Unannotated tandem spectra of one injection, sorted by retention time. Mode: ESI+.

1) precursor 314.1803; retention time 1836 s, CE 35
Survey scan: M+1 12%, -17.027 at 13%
Major (above 20% of base peak)	134.989
Minor (below 20%)	117.047

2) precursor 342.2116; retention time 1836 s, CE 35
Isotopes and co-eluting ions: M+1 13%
Major (above 20% of base peak)	134.984
Minor (below 20%)	117.074 296.247

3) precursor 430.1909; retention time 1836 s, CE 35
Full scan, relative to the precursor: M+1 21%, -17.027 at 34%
Major (above 20% of base peak)	320.936 338.847
Minor (below 20%)	145.003 162.944 236.939 302.865 320.227 412.080 412.864

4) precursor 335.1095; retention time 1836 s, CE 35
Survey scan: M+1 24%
Major (above 20% of base peak)	317.140
Minor (below 20%)	127.084 173.000 232.941 245.026 249.256 254.214 275.049 289.263 299.139 306.921 315.186 316.154 326.297

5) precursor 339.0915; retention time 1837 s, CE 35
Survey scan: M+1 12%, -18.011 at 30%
Major (above 20% of base peak)	162.991 321.133
Minor (below 20%)	144.967 159.040 177.064 285.050 303.062 311.139 320.216 329.246

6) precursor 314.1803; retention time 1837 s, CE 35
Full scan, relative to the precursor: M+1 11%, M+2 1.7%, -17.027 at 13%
Major (above 20% of base peak)	134.986 296.643
Minor (below 20%)	117.059 295.823

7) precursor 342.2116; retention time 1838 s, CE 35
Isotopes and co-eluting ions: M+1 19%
Major (above 20% of base peak)	135.051
Minor (below 20%)	117.080 324.307

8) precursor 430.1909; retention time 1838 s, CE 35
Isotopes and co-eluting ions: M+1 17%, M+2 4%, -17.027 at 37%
Major (above 20% of base peak)	320.896 339.025
Minor (below 20%)	144.918 162.939 237.022 302.945 320.190 338.260 356.154 412.117 412.782

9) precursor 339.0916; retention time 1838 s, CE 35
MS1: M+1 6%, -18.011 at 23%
Major (above 20% of base peak)	162.924 320.313 321.036
Minor (below 20%)	126.994 144.991 159.065 177.031 251.136 277.085 293.051 298.309 302.903

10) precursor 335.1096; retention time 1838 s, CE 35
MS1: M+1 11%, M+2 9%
Major (above 20% of base peak)	173.124 317.153
Minor (below 20%)	127.000 214.807 219.083 233.166 245.225 247.154 254.131 268.990 289.098 290.927 299.080 318.214

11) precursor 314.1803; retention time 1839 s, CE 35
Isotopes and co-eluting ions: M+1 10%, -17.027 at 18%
Major (above 20% of base peak)	135.003 296.658
Minor (below 20%)	295.582

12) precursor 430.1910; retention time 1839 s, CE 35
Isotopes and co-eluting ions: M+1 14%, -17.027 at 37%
Major (above 20% of base peak)	320.889 338.850
Minor (below 20%)	145.081 162.962 236.932 302.817 320.153 356.154 412.771

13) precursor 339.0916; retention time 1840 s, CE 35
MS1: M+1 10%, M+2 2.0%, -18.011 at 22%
Major (above 20% of base peak)	320.918
Minor (below 20%)	126.985 144.996 159.030 162.917 303.056 319.993

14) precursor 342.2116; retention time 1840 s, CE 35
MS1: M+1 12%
Major (above 20% of base peak)	135.069
Minor (below 20%)	296.210 314.324

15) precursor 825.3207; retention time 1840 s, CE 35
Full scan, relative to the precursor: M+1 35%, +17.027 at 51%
Major (above 20% of base peak)	649.425 692.778 693.462 789.827 807.371
Minor (below 20%)	376.732 402.404 558.591 561.569 568.335 580.404 595.348 603.621 638.119

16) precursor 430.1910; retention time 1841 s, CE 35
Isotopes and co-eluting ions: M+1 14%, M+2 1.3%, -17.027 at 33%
Major (above 20% of base peak)	320.905 338.353 338.981
Minor (below 20%)	144.869 162.881 236.819 302.854 320.161 356.169 394.844 411.658 412.708

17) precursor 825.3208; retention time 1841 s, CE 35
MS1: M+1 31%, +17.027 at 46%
Major (above 20% of base peak)	448.348 474.769 561.328 621.522 638.299 660.229 692.389 693.578 713.438 735.107 745.248 790.734 807.400 813.962

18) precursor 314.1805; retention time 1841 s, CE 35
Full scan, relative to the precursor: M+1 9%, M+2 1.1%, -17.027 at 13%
Major (above 20% of base peak)	134.977 296.742
Minor (below 20%)	286.327 295.182 295.972

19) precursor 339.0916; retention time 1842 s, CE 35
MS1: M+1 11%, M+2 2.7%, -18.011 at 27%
Major (above 20% of base peak)	162.831 320.942
Minor (below 20%)	144.968 159.009 284.882 303.151 320.204 321.754

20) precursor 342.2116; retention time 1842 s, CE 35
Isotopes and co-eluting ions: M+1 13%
Major (above 20% of base peak)	135.056
Minor (below 20%)	324.368

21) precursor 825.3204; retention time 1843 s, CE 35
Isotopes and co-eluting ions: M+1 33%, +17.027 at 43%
Major (above 20% of base peak)	561.057 580.460 591.116 648.664 649.665 692.427 693.381 763.264 807.531
Minor (below 20%)	377.168 597.311 652.331 678.605 702.546

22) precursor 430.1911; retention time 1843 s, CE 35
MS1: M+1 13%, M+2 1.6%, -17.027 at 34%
Major (above 20% of base peak)	320.908 338.350 338.969
Minor (below 20%)	144.989 163.041 236.950 302.947 320.124 412.775

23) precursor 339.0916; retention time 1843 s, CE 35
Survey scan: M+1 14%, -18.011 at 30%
Major (above 20% of base peak)	162.963 320.298 320.959
Minor (below 20%)	144.945 158.983 176.908 293.263 303.119

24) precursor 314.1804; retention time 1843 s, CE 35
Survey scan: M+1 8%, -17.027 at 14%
Major (above 20% of base peak)	134.973 296.783
Minor (below 20%)	117.012 295.295 296.052

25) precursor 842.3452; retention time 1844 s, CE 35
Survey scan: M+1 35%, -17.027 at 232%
Major (above 20% of base peak)	245.187 445.446 577.281 655.550 740.724 808.491 823.035 824.262
Minor (below 20%)	452.106 617.288 709.229 710.284 713.195 811.725

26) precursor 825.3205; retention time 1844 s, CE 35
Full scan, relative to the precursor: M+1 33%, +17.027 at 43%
Major (above 20% of base peak)	560.347 561.563 692.219 693.557 733.997 807.011 807.703
Minor (below 20%)	448.724 531.500 535.321 633.588 657.379 696.599 735.387

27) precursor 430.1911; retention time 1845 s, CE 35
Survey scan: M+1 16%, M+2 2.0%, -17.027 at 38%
Major (above 20% of base peak)	320.911 338.810
Minor (below 20%)	144.991 162.873 236.752 302.930 320.224 412.872

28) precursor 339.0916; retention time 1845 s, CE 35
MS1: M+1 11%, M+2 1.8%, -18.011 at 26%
Major (above 20% of base peak)	162.872 320.376 321.110
Minor (below 20%)	126.982 144.954 158.929 251.172 260.862 285.035 302.970 319.733

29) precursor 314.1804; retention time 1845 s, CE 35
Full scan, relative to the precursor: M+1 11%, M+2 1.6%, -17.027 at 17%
Major (above 20% of base peak)	135.012 296.683

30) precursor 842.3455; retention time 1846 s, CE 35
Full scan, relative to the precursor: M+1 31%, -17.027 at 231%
Major (above 20% of base peak)	329.202 430.708 435.145 566.437 598.079 638.380 710.415 712.899 752.442 766.856 785.778 798.709 814.672
Minor (below 20%)	609.481

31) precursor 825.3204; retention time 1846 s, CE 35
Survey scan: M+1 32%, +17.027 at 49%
Major (above 20% of base peak)	349.143 377.252 413.068 487.291 560.653 641.511 692.324 693.264 694.909 725.599 735.424 760.315 770.389 807.562

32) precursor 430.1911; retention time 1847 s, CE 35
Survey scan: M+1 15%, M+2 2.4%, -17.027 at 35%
Major (above 20% of base peak)	320.324 321.038 338.392 339.020
Minor (below 20%)	144.968 162.915 236.747 302.907 356.079 412.766

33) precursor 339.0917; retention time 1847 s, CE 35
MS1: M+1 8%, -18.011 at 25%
Major (above 20% of base peak)	162.956 320.316 321.091
Minor (below 20%)	127.065 144.917 159.066 177.069 260.866 284.960 295.333 303.087

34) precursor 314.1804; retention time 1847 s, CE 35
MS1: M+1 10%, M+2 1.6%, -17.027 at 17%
Major (above 20% of base peak)	135.023 296.757
Minor (below 20%)	295.843

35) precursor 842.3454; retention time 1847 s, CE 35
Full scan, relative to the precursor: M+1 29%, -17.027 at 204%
Major (above 20% of base peak)	473.918 518.562 577.378 578.158 579.290 630.362 638.445 751.362 796.337 806.581 822.298 824.532
Minor (below 20%)	572.348

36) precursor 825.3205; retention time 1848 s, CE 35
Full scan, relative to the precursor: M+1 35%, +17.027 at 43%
Major (above 20% of base peak)	274.987 286.949 349.076 419.945 603.281 612.673 649.418 692.455 693.584 709.635 735.358 751.465
Minor (below 20%)	376.738 560.336

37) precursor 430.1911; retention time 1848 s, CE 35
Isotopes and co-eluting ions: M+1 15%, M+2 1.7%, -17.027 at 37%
Major (above 20% of base peak)	320.834 338.834
Minor (below 20%)	144.940 162.966 237.050 303.058 319.671 412.230 412.956

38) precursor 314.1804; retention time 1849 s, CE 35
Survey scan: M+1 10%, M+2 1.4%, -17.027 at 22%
Major (above 20% of base peak)	135.005 296.697
Minor (below 20%)	117.038

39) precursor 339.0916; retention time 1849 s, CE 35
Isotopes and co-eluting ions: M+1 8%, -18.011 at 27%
Major (above 20% of base peak)	162.857 320.379 321.124
Minor (below 20%)	126.895 144.945 158.936 177.177 251.072 258.104 293.293 296.965 298.140 303.065

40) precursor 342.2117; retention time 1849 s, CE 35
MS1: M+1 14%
Major (above 20% of base peak)	134.985
Minor (below 20%)	117.100 324.383

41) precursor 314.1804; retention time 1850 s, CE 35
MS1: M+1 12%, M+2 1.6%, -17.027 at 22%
Major (above 20% of base peak)	134.988 296.656
Minor (below 20%)	295.348

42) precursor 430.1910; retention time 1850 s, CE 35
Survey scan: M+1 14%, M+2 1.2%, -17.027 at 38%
Major (above 20% of base peak)	320.976 338.398 339.027
Minor (below 20%)	145.037 162.914 236.822 302.979 320.108 356.018 411.909 412.744

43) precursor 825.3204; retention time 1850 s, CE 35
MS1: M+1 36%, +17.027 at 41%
Major (above 20% of base peak)	429.319 561.138 692.326 693.258 778.169 782.315 807.259
Minor (below 20%)	377.166 637.994 721.758 725.526 767.563 803.677 806.475

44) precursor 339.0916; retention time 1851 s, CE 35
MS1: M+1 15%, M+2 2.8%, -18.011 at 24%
Major (above 20% of base peak)	162.961 320.899
Minor (below 20%)	126.899 144.932 159.061 177.070 264.312 278.942 302.944 320.080

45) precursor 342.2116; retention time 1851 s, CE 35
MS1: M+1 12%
Major (above 20% of base peak)	135.087
Minor (below 20%)	117.001 324.278

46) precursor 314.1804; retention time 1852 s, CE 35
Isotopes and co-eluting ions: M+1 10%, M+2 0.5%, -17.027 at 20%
Major (above 20% of base peak)	135.010 296.732
Minor (below 20%)	295.794

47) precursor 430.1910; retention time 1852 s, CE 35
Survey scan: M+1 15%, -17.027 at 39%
Major (above 20% of base peak)	320.885 338.858
Minor (below 20%)	144.990 162.910 236.830 303.023 320.185 337.415

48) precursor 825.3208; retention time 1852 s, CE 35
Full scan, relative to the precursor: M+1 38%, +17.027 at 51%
Major (above 20% of base peak)	349.084 560.445 561.394 649.525 692.372 693.544 720.178 785.301 808.497
Minor (below 20%)	448.151 499.218 735.484 789.483 794.069

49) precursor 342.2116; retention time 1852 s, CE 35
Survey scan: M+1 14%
Major (above 20% of base peak)	134.958
Minor (below 20%)	314.289

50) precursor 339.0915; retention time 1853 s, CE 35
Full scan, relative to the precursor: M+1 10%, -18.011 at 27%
Major (above 20% of base peak)	320.330 320.995
Minor (below 20%)	144.979 158.993 162.893 176.060 177.010 285.012 292.975 295.278 297.964 303.107 322.207 329.823

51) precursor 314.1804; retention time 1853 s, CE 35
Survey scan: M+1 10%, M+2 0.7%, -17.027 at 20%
Major (above 20% of base peak)	134.998 296.579

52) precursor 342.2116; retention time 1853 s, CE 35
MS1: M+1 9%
Major (above 20% of base peak)	135.056
Minor (below 20%)	117.026

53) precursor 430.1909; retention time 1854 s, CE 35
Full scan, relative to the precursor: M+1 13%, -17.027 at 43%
Major (above 20% of base peak)	320.907 338.928
Minor (below 20%)	144.907 162.968 236.874 302.852 320.264 338.294 356.208

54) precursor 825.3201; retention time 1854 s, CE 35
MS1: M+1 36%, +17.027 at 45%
Major (above 20% of base peak)	349.260 429.463 561.267 579.944 665.195 692.496 693.628 773.060 806.813
Minor (below 20%)	393.353 473.895 603.210 649.208 734.454

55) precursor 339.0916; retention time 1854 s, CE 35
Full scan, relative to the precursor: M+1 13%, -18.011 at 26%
Major (above 20% of base peak)	162.897 320.129 320.982
Minor (below 20%)	144.925 158.945 176.870 258.170 260.920 293.024 298.054 303.253 322.096 329.721 332.350

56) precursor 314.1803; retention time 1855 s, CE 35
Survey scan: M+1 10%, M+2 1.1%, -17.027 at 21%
Major (above 20% of base peak)	134.996
Minor (below 20%)	295.239 295.851

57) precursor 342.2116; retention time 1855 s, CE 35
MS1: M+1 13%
Major (above 20% of base peak)	134.984
Minor (below 20%)	324.219

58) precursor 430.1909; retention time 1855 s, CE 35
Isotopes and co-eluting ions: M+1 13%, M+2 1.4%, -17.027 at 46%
Major (above 20% of base peak)	321.007 338.984
Minor (below 20%)	145.122 162.908 236.900 302.987 320.151 338.221 394.700 412.110 412.807

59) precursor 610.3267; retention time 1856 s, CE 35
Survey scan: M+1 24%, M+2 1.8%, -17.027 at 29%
Major (above 20% of base peak)	414.092 430.383 433.937 435.340 478.425 481.409 506.308 520.323 562.107 587.937 592.317 600.582
Minor (below 20%)	341.990 350.277

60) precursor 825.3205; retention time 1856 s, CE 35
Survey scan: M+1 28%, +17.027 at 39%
Major (above 20% of base peak)	561.180 648.845 692.318 693.252 804.384 807.181
Minor (below 20%)	351.303 525.306 649.490 651.508 657.052 698.144 709.541 735.087

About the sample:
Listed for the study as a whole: Petroselinum crispum, blank sample
Acquired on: LTQ-FT (Thermo Fisher Scientific)
Run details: tissue: shoot; treatment: cultivation shelf grown; cultivar: Paramount; organism: Petroselinum crispum
Project: LC-MS analysis of parsley
Accession: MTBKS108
